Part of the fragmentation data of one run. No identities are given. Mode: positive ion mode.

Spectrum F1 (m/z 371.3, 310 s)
mass/charge, Relative
117.1, 53
179.1, 53
231.2, 63
237.9, 48
268.3, 999
269.3, 302
270.3, 118
277.2, 48
300.8, 48
306.2, 53
312.2, 53
314.1, 55
329.2, 53
341.9, 48
371.3, 126

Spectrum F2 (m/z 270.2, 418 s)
mass/charge, Relative
95.1, 73
109.1, 107
111.1, 125
115.1, 70
117.1, 116
125.1, 64
131.1, 73
159.1, 88
173.2, 168
174.2, 61
188.2, 67
211.2, 241
212.2, 67
221.6, 64
229.2, 999
230.2, 183
232.2, 76
247.2, 484

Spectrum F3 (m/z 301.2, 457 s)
mass/charge, Relative
98.1, 81
110.1, 103
123.1, 116
126.1, 81
133.1, 77
156.2, 81
160.9, 74
178.1, 74
203.1, 84
222.2, 110
239.2, 145
240.2, 219
257.2, 235
258.2, 702
259.3, 110
276.3, 113
277.3, 74
301.2, 999

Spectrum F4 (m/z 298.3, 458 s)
mass/charge, Relative
95.1, 40
103.1, 92
117.1, 71
123.1, 33
125.1, 71
173.2, 56
187.2, 47
215.2, 43
222.2, 45
237.2, 37
239.2, 152
240.2, 48
257.2, 999
258.3, 171
259.3, 57
275.3, 245
283.2, 35
283.3, 36

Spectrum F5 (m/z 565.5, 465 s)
mass/charge, Relative
111.1, 47
121.1, 77
129.1, 49
157.1, 50
163.1, 61
177.1, 64
181.2, 67
185.2, 136
199.2, 62
209.2, 85
213.2, 110
247.2, 121
265.3, 999
266.3, 265
283.3, 503
284.3, 57
529.5, 169
547.5, 94

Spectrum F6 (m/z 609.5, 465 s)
mass/charge, Relative
245.2, 55
250.9, 41
327.2, 999
328.2, 175
329.2, 70
339.2, 37
340.2, 35
567.1, 41
595.5, 55
609.4, 41
609.6, 44

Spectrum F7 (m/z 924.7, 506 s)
mass/charge, Relative
229.9, 50
237.0, 52
257.0, 65
341.9, 108
362.9, 68
432.0, 71
453.9, 56
523.9, 58
544.0, 50
546.0, 65
566.0, 74
678.0, 200
679.0, 50
790.0, 136
917.1, 55
922.0, 999
923.0, 216
924.7, 74

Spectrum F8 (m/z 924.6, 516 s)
mass/charge, Relative
227.2, 65
245.9, 65
247.9, 102
291.9, 55
321.9, 181
342.9, 57
360.9, 59
453.9, 85
544.0, 79
546.0, 59
564.0, 79
566.0, 124
678.0, 195
679.0, 79
790.0, 128
791.0, 63
922.0, 999
923.0, 240

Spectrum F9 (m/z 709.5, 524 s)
mass/charge, Relative
257.1, 100
311.3, 159
439.2, 100
495.3, 577
496.3, 227
551.3, 999
552.3, 481
607.4, 968
608.4, 300
609.4, 109
663.4, 522
664.5, 254
665.5, 118
702.8, 127
706.2, 100
706.5, 104
707.2, 109
709.5, 663

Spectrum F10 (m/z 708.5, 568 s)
mass/charge, Relative
141.1, 140
307.1, 101
327.1, 416
328.1, 97
369.8, 93
376.8, 101
383.1, 447
384.1, 148
439.2, 645
440.2, 202
495.3, 253
589.4, 97
607.4, 330
663.5, 999
664.5, 552
665.5, 163
705.5, 93
708.5, 509

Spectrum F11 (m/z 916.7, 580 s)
mass/charge, Relative
133.1, 94
171.1, 94
179.2, 94
199.2, 144
227.2, 999
228.2, 117
255.2, 496
256.2, 133
283.3, 117
287.1, 90
309.3, 164
311.3, 148
387.3, 98
833.6, 94
907.1, 129
913.2, 137
915.2, 113
916.6, 269

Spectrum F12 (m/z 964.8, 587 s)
mass/charge, Relative
98.2, 67
148.9, 71
199.2, 87
227.2, 999
228.2, 157
255.2, 119
256.2, 90
283.3, 129
566.0, 61
625.7, 67
877.7, 61
922.0, 119
960.2, 64
962.1, 84
962.7, 84
963.0, 74
964.6, 96
964.8, 668

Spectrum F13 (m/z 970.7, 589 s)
mass/charge, Relative
133.1, 121
154.0, 115
199.2, 181
227.2, 159
228.2, 335
255.2, 110
309.9, 104
362.9, 110
546.9, 115
600.9, 115
769.5, 143
827.7, 121
836.4, 110
899.5, 115
922.0, 132
966.8, 203
967.8, 198
970.7, 999

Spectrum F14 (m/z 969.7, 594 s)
mass/charge, Relative
133.1, 45
182.1, 47
227.0, 47
227.2, 178
228.2, 97
283.3, 47
481.2, 45
644.5, 45
806.8, 50
887.9, 45
901.7, 57
922.0, 57
964.8, 69
965.8, 152
966.8, 119
967.8, 85
969.4, 57
969.7, 999

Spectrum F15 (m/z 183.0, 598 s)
mass/charge, Relative
96.0, 70
97.0, 49
98.0, 847
100.0, 120
102.0, 47
114.0, 371
115.0, 70
117.0, 144
118.0, 142
120.0, 49
127.0, 119
135.0, 54
140.0, 165
142.0, 999
143.0, 97
144.0, 52
160.0, 472
168.0, 54

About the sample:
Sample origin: Homo sapiens
Acquired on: maXis
Material: skin swab
Title: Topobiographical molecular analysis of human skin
